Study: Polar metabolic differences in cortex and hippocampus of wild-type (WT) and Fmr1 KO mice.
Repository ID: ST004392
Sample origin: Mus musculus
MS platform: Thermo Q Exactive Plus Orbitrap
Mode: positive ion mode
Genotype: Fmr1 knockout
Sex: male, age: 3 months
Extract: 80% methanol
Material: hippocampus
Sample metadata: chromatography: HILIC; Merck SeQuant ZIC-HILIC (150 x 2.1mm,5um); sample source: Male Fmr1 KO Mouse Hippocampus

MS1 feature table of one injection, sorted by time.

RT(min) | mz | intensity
1.46 | 502.316 | 2.6e5
1.46 | 766.533 | 2.2e5
1.46 | 724.527 | 2.2e5
1.46 | 800.660 | 2.0e5
1.46 | 353.196 | 1.7e5
1.46 | 628.194 | 1.4e5
1.46 | 718.538 | 1.3e5
1.46 | 760.513 | 1.1e5
1.46 | 702.213 | 1.1e5
1.46 | 854.571 | 7.8e4
1.46 | 747.572 | 6.7e4
1.46 | 89.618 | 6.7e4
1.46 | 818.589 | 6.5e4
1.46 | 892.657 | 6.1e4
1.46 | 850.250 | 6.1e4
1.46 | 87.063 | 5.9e4
1.46 | 813.697 | 5.4e4
1.46 | 774.601 | 5.2e4
1.46 | 373.098 | 5.1e4
1.46 | 88.061 | 4.9e4
1.46 | 548.335 | 4.6e4
1.49 | 832.584 | 2.5e5
1.49 | 740.520 | 1.7e5
1.49 | 744.554 | 1.4e5
1.49 | 86.952 | 1.3e5
1.49 | 297.082 | 1.1e5
1.49 | 149.045 | 8.2e4
1.49 | 499.269 | 5.9e4
1.49 | 852.249 | 5.8e4
1.49 | 610.184 | 5.8e4
1.49 | 85.394 | 5.7e4
1.49 | 718.574 | 4.8e4
1.49 | 536.165 | 4.7e4
1.51 | 758.569 | 5.6e5
1.51 | 703.574 | 2.9e5
1.51 | 84.620 | 1.9e5
1.51 | 736.927 | 1.3e5
1.51 | 84.508 | 1.1e5
1.51 | 692.919 | 1.0e5
1.51 | 125.000 | 8.5e4
